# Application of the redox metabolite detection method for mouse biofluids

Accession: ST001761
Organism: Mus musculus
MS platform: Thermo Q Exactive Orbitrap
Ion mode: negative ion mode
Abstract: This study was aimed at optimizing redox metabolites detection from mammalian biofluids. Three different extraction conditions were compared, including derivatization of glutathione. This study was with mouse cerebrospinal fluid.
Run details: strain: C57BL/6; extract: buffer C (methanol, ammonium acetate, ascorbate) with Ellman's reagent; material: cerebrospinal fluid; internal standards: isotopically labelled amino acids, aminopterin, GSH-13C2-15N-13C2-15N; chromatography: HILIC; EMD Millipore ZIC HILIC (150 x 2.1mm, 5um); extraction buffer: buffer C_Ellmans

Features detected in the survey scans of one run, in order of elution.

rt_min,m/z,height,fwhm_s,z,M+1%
9.42,169.993,7.7e5,6,-,-
9.42,157.124,6.5e5,99,-,-
9.42,338.000,4.2e5,12,1,17
9.42,260.994,2.9e5,3,-,-
9.42,201.022,2.9e5,19,-,-
9.42,276.989,2.3e5,3,-,-
9.42,148.034,2.2e5,10,-,-
9.42,106.997,2.1e5,10,-,-
9.42,175.086,1.9e5,4,-,-
9.42,229.988,1.8e5,4,-,-
9.42,364.993,1.6e5,3,1,32
9.42,416.950,1.6e5,4,-,-
9.42,350.978,1.6e5,4,-,-
9.42,390.040,1.4e5,4,-,-
9.42,332.065,1.2e5,3,-,-
9.42,533.063,1.2e5,3,-,-
9.42,362.996,1.1e5,3,-,-
9.44,91.023,8.8e5,41,-,-
9.44,279.000,3.2e5,16,-,-
9.44,105.020,2.7e5,18,-,-
9.44,128.000,2.0e5,10,-,-
9.44,101.061,1.9e5,176,-,-
9.44,349.044,1.7e5,24,-,-
9.44,168.082,1.6e5,61,-,-
9.44,96.978,1.3e5,15,-,-
9.44,204.016,1.1e5,10,-,-
9.46,88.005,1.9e5,12,-,-
9.48,327.035,1.9e5,19,1,21
9.48,587.053,1.1e5,12,-,-
9.49,76.970,3.3e5,25,-,-
9.49,87.046,1.2e5,15,-,-
9.51,112.988,2.4e5,21,-,-
9.51,157.015,1.4e5,6,-,-
9.53,389.036,2.4e5,20,-,-
9.53,297.885,1.2e5,6,-,-
9.54,175.036,1.1e6,6,-,-
9.54,101.025,8.1e5,12,-,-
9.54,286.921,2.4e5,124,-,-
9.54,295.887,2.0e5,7,-,-
9.54,198.987,1.3e5,6,-,-
9.56,306.987,2.0e6,6,1,12
9.56,257.983,1.0e6,4,1,12
9.56,426.940,4.9e5,5,-,-
9.56,790.946,4.0e5,6,-,-
9.56,227.202,2.6e5,52,-,-
9.56,253.218,1.8e5,48,1,16
9.56,416.950,1.1e5,4,-,-
9.56,276.989,1.1e5,6,-,-
9.56,229.988,1.1e5,3,-,-
9.58,260.994,1.7e5,6,-,-
9.59,110.025,2.4e5,21,-,-
9.61,87.009,9.5e5,6,-,-
9.61,91.022,8.5e5,9,-,-
9.61,80.965,1.9e5,9,-,-
9.64,105.020,2.4e5,9,-,-
9.64,213.982,1.8e5,40,-,-
9.64,175.038,1.4e5,8,-,-
9.64,104.036,1.1e5,15,-,-
9.64,191.028,1.1e5,6,-,-
9.66,174.042,3.7e5,15,-,-
9.69,111.009,1.0e6,11,-,-
9.72,76.970,3.0e5,47,-,-
9.72,152.060,3.0e5,14,-,-
9.72,96.978,1.1e5,6,-,-
9.77,91.022,8.2e5,29,-,-
9.82,115.077,3.3e5,119,-,-
9.84,111.009,1.1e6,5,-,-
9.84,128.036,3.6e5,47,1,7
9.84,121.030,3.2e5,47,-,-
9.84,88.004,1.7e5,134,-,-
9.87,87.009,1.7e6,12,-,-
9.87,137.041,2.6e5,14,-,-
9.87,93.035,1.8e5,72,-,-
9.89,381.982,4.8e5,38,-,-
9.92,151.041,1.4e5,249,-,-
9.94,99.009,1.1e6,12,-,-
9.94,80.965,2.0e5,101,-,-
9.94,84.010,1.0e5,184,-,-
9.96,359.043,8.6e5,4,1,14
9.96,351.058,5.7e5,4,1,16
9.96,373.039,4.1e5,3,-,-
9.96,358.047,2.3e5,4,-,-
9.96,533.060,1.2e5,3,-,-
9.97,152.989,2.7e6,7,-,-
9.97,138.986,2.5e6,5,-,-
9.97,578.961,2.5e6,22,1,24
9.97,115.004,2.3e6,7,-,-
9.97,260.993,2.3e6,3,1,10
9.97,426.956,2.2e6,33,1,17
9.97,570.998,1.9e6,3,1,21
9.97,229.987,1.7e6,3,1,11
9.97,321.985,1.4e6,3,1,11
9.97,276.987,1.2e6,3,-,-
9.97,135.971,1.2e6,16,-,-
9.97,350.976,9.2e5,3,-,-
9.97,364.991,8.1e5,3,-,-
9.97,374.042,7.2e5,4,-,-
9.97,110.991,6.7e5,7,-,-
9.97,138.020,6.2e5,15,-,-
9.97,277.996,5.0e5,3,-,-
9.97,275.013,4.6e5,3,-,-
9.97,335.976,4.5e5,18,1,13
9.97,261.981,4.2e5,3,-,-
9.97,122.991,4.0e5,7,-,-
9.97,379.966,3.9e5,20,1,27
9.97,106.996,3.8e5,50,-,-
9.97,303.975,3.8e5,3,-,-
9.97,151.981,3.8e5,7,-,-
9.97,277.944,3.6e5,4,-,-
9.97,365.993,3.5e5,3,-,-
9.97,416.948,3.4e5,4,-,-
9.97,275.980,3.3e5,3,-,-
9.97,365.975,3.1e5,3,1,10
9.97,707.958,3.1e5,13,-,-
9.97,362.994,3.0e5,3,-,-
9.97,278.999,2.9e5,4,-,-
9.97,381.970,2.9e5,3,-,-
9.97,398.957,2.9e5,3,-,-
9.97,127.999,2.8e5,37,-,-
9.97,392.053,2.5e5,4,-,-
9.97,641.946,2.5e5,3,-,-
9.97,273.976,2.3e5,3,-,-
9.97,369.057,2.3e5,4,-,-
9.97,227.961,2.1e5,21,-,-
9.97,95.981,2.0e5,123,-,-
9.97,88.988,2.0e5,9,-,-
9.97,592.980,2.0e5,3,-,-
9.97,171.007,1.9e5,13,-,-
9.97,201.021,1.9e5,7,-,-
9.97,107.991,1.8e5,7,-,-
9.97,295.885,1.7e5,5,-,-
9.97,410.960,1.7e5,4,-,-
9.97,278.983,1.6e5,4,-,-
9.97,253.002,1.5e5,4,-,-
9.97,605.003,1.4e5,4,-,-
9.97,145.062,1.3e5,7,-,-
9.97,288.975,1.2e5,4,-,-
9.97,587.996,1.2e5,4,-,-
9.97,471.026,1.2e5,8,-,-
9.97,436.055,1.2e5,5,-,-
9.97,531.945,1.1e5,2,-,-
9.97,261.948,1.1e5,3,-,-
9.97,338.958,1.1e5,3,-,-
9.97,292.964,1.1e5,3,-,-
9.97,443.979,1.1e5,9,-,-
9.97,409.008,1.1e5,4,-,-
9.99,385.063,1.7e6,7,1,14
9.99,393.049,1.1e6,4,1,15
9.99,332.063,3.1e5,4,-,-
9.99,218.031,4.3e5,59,1,14
9.99,127.004,3.2e5,33,-,-
9.99,183.971,1.8e5,32,-,-
9.99,297.883,1.3e5,5,-,-
9.99,305.052,1.1e5,7,-,-
10.03,111.009,2.3e6,12,-,-
10.03,311.982,1.9e5,15,1,18
10.05,504.010,5.5e5,13,1,21
10.06,580.956,3.2e5,24,-,-
10.06,428.951,1.9e5,27,1,19
10.08,375.038,1.5e6,5,1,14
10.08,426.938,1.1e6,4,1,18
10.08,570.999,6.5e5,4,-,-
10.08,260.993,6.1e5,4,-,-
10.08,393.049,5.8e5,5,-,-
10.08,586.993,5.3e5,5,1,28
10.08,276.988,3.7e5,4,-,-
10.08,229.987,3.2e5,5,-,-
10.08,641.946,2.7e5,4,1,24
10.08,321.985,2.7e5,4,-,-
10.08,350.976,2.4e5,4,-,-
10.08,416.948,1.4e5,4,-,-
10.08,364.992,1.3e5,4,-,-
10.08,605.004,1.2e5,5,1,46
10.08,332.063,1.2e5,4,-,-
10.08,365.975,1.2e5,4,-,-
10.08,277.996,1.2e5,6,-,-
10.08,410.960,1.1e5,4,-,-
10.08,365.993,1.0e5,4,-,-
10.10,89.025,7.8e5,51,-,-
10.10,425.004,4.8e5,21,1,18
10.10,154.981,1.2e5,22,-,-
10.10,363.039,1.1e5,22,-,-
10.12,368.010,1.1e6,19,-,-
10.12,410.048,9.3e5,20,-,-
10.14,165.041,2.2e6,29,1,6
10.14,245.972,2.1e6,19,-,-
10.14,101.024,1.7e6,19,1,7
10.14,135.030,9.0e5,37,-,-
10.14,117.020,6.5e5,34,-,-
10.14,71.014,4.7e5,31,-,-
10.14,274.105,1.2e5,11,-,-
10.14,343.017,1.1e5,24,1,23
10.17,111.009,2.8e6,13,1,6
10.17,401.059,2.6e6,20,1,15
10.17,383.048,2.3e6,21,1,14
10.17,99.009,2.0e6,24,1,4
10.17,419.070,1.3e6,19,-,-
10.17,145.015,1.3e6,53,1,6
10.17,85.030,1.3e6,21,1,4
10.17,83.014,6.3e5,25,-,-
10.17,423.041,6.1e5,25,-,-
10.17,343.029,3.7e5,28,-,-
10.17,441.051,3.4e5,22,1,17
10.17,281.029,3.3e5,19,1,10
10.17,361.040,2.5e5,25,1,26
10.17,520.993,1.8e5,19,1,21
10.17,369.013,1.8e5,17,1,20
10.17,251.018,1.8e5,26,-,-
10.17,161.010,1.6e5,117,-,-
10.17,208.047,1.3e5,25,-,-
10.17,213.002,1.1e5,54,-,-
10.17,619.042,1.1e5,25,-,-
10.19,443.015,2.4e5,20,1,22
10.21,408.048,1.9e6,17,-,-
10.21,390.038,1.2e6,20,-,-
10.21,426.059,7.8e5,14,-,-
10.21,586.996,6.7e5,4,1,18
10.21,426.940,5.9e5,4,-,-
10.21,393.051,5.7e5,4,-,-
10.21,260.994,4.3e5,4,1,13
10.21,374.044,3.4e5,4,-,-
10.21,276.989,3.3e5,4,-,-
10.21,411.049,2.7e5,20,-,-
10.21,130.999,2.7e5,28,-,-
10.21,571.001,2.6e5,4,-,-
10.21,229.988,2.6e5,4,-,-
10.21,321.987,2.2e5,4,1,17
10.21,164.057,2.1e5,23,-,-
10.21,376.043,2.0e5,4,-,-
10.21,350.977,1.9e5,4,-,-
10.21,88.012,1.9e5,27,-,-
10.21,392.054,1.8e5,4,-,-
10.21,217.017,1.8e5,23,-,-
10.21,246.976,1.7e5,13,-,-
10.21,641.949,1.7e5,4,1,42
10.21,147.037,1.6e5,20,-,-
10.21,605.006,1.5e5,4,1,21
10.21,364.993,1.5e5,4,-,-
10.21,129.025,1.3e5,7,-,-
10.21,103.004,1.1e5,39,-,-
10.21,347.044,1.1e5,12,-,-
10.21,304.990,1.1e5,27,-,-
10.21,381.050,1.1e5,15,-,-
10.24,75.009,4.6e5,22,-,-
10.24,405.030,4.3e5,26,1,36
10.24,502.982,3.5e5,20,1,25
10.24,425.040,2.8e5,13,1,18
10.24,420.073,2.1e5,14,-,-
10.24,424.044,1.7e5,20,-,-
10.24,487.022,1.3e5,16,1,24
10.24,299.039,1.1e5,25,-,-
10.24,403.063,1.1e5,20,-,-
10.28,163.025,6.6e5,20,1,8
10.28,147.024,1.1e5,9,-,-
10.32,207.015,5.0e5,17,-,-
10.32,294.994,1.8e5,38,-,-
10.35,157.124,6.0e5,33,-,-
10.35,152.981,4.0e5,48,-,-
10.35,127.004,2.0e5,11,-,-
10.35,87.046,1.4e5,134,-,-
10.43,367.054,2.5e6,20,1,13
10.43,105.020,8.3e5,20,-,-
10.43,135.972,8.1e5,20,-,-
10.43,426.939,6.8e5,4,1,12
10.43,138.986,5.4e5,9,-,-
10.43,260.993,5.3e5,4,1,9
10.43,229.987,4.2e5,4,-,-
10.43,586.995,3.8e5,4,1,30
10.43,571.000,3.4e5,4,1,21
10.43,276.988,3.4e5,4,-,-
10.43,128.036,3.3e5,118,-,-
10.43,350.977,2.6e5,4,1,25
10.43,364.992,2.2e5,4,1,37
10.43,321.986,2.1e5,4,-,-
10.43,277.997,1.6e5,8,-,-
10.43,374.043,1.5e5,6,-,-
10.43,98.743,1.3e5,11,-,-
10.43,416.949,1.3e5,4,-,-
10.43,279.000,1.2e5,15,-,-
10.43,177.005,1.2e5,35,-,-
10.43,398.958,1.1e5,5,-,-
10.50,127.004,1.8e5,9,-,-
10.50,93.035,1.6e5,68,-,-
10.50,197.981,1.1e5,9,-,-
10.53,115.004,1.1e6,11,1,4
10.53,351.059,4.8e5,4,1,16
10.53,359.044,4.4e5,4,1,11
10.53,90.972,1.8e5,77,-,-
10.53,168.083,1.4e5,81,-,-
10.53,373.041,1.3e5,4,-,-
10.61,182.010,4.9e5,22,1,8
10.61,89.025,4.8e5,7,-,-
10.64,790.945,2.4e6,9,1,36
10.64,257.983,2.1e6,4,1,12
10.64,96.970,1.0e6,9,-,-
10.64,133.015,8.2e5,17,1,4
10.64,91.023,7.8e5,9,-,-
10.64,260.994,4.4e5,4,-,-
10.64,276.988,2.2e5,5,-,-
10.64,229.988,2.0e5,4,-,-
10.64,350.977,1.9e5,5,-,-
10.64,321.987,1.3e5,5,-,-
10.68,135.031,1.7e6,7,-,-
10.68,96.978,1.2e5,63,-,-
10.72,96.970,1.1e6,24,-,-
10.72,78.960,1.7e5,26,-,-
10.72,197.997,1.6e5,11,-,-
10.72,568.986,1.5e5,13,-,-
10.72,100.041,1.3e5,94,-,-
10.75,173.010,1.6e6,37,1,7
10.75,257.983,1.3e6,4,1,11
10.75,111.010,1.2e6,20,-,-
10.75,135.972,9.4e5,22,-,-
10.75,261.950,6.9e5,20,1,6
10.75,426.940,5.1e5,6,1,24
10.75,365.039,4.3e5,15,1,14
10.75,145.015,4.2e5,44,-,-
10.75,571.001,4.0e5,4,1,23
10.75,260.994,3.1e5,4,1,15
10.75,117.020,2.5e5,52,-,-
10.75,325.186,1.9e5,39,-,-
10.75,375.040,1.9e5,6,-,-
10.75,276.989,1.9e5,4,-,-
10.75,229.988,1.4e5,4,-,-
10.75,359.044,1.2e5,7,-,-
10.75,321.987,1.2e5,4,-,-
10.75,295.887,1.2e5,10,-,-
10.75,279.000,1.2e5,6,-,-
10.77,580.959,2.5e5,27,-,-
10.79,90.972,1.8e5,22,-,-
10.79,351.059,1.8e5,7,-,-
10.79,349.043,1.1e5,20,1,21
10.83,136.034,5.7e5,22,-,-
10.83,348.958,1.1e5,22,-,-
10.86,391.037,1.1e6,6,1,13
10.86,179.058,7.1e5,17,1,8
10.86,143.109,5.7e5,31,-,-
10.86,228.998,4.4e5,23,-,-
10.86,396.975,2.8e5,10,-,-
10.86,390.041,2.5e5,6,-,-
10.86,437.023,1.8e5,14,1,22
10.86,351.061,1.3e5,4,-,-
10.86,197.978,1.2e5,9,-,-
10.86,135.026,1.2e5,18,-,-
10.86,375.041,1.1e5,4,-,-
10.88,306.988,1.5e6,4,-,-
10.88,257.984,5.8e5,4,-,-
10.88,426.941,4.3e5,4,-,-
10.88,407.031,4.0e5,13,1,13
10.88,571.004,2.4e5,4,-,-
10.88,259.987,1.6e5,4,-,-
10.88,602.993,1.6e5,7,1,22
10.88,425.043,1.2e5,13,-,-
10.90,423.027,2.2e6,10,1,12
10.90,422.030,5.7e5,9,-,-
10.90,197.995,1.6e5,9,-,-
10.90,137.035,1.4e5,17,-,-
10.90,406.035,1.2e5,13,-,-
10.92,578.964,1.9e6,27,1,23
10.92,261.968,2.5e5,21,-,-
10.92,459.005,1.4e5,13,-,-
10.94,368.012,8.9e5,16,1,16
10.94,546.991,4.1e5,26,-,-
10.94,157.013,2.2e5,28,-,-
10.94,288.978,1.6e5,24,2,18
11.01,257.983,2.3e6,4,1,13
11.01,790.948,1.7e6,9,1,31
11.01,426.941,1.7e6,4,1,19
11.01,391.036,1.1e6,4,1,13
11.01,332.065,5.7e5,20,1,13
11.01,571.003,5.6e5,4,1,19
11.01,260.995,4.6e5,4,1,12
11.01,375.041,2.9e5,4,-,-
11.01,359.046,2.9e5,3,-,-
11.01,138.987,2.9e5,9,-,-
11.01,390.040,2.8e5,4,-,-
11.01,276.989,2.7e5,4,-,-
11.01,76.971,2.6e5,61,-,-
11.01,229.988,2.4e5,4,-,-
11.01,275.015,1.8e5,4,-,-
11.01,350.978,1.8e5,4,1,18
11.01,416.951,1.7e5,4,-,-
11.01,365.978,1.7e5,4,-,-
11.01,362.996,1.5e5,5,-,-
11.01,365.996,1.3e5,4,-,-
11.01,410.963,1.3e5,4,-,-
11.01,321.988,1.3e5,4,-,-
11.05,129.020,1.4e6,26,-,-
11.05,372.006,2.9e5,21,1,18
11.05,175.034,1.7e5,9,-,-
11.05,143.000,1.3e5,33,-,-
11.12,306.987,2.4e6,7,-,-
11.12,257.983,9.1e5,7,1,14
11.12,259.986,3.0e5,7,-,-
11.12,172.959,2.6e5,61,-,-
11.12,767.985,1.3e5,13,-,-
11.12,276.988,1.3e5,7,-,-
11.12,229.987,1.1e5,4,-,-
11.14,571.001,2.9e5,7,-,-
11.15,135.972,1.0e6,9,1,3
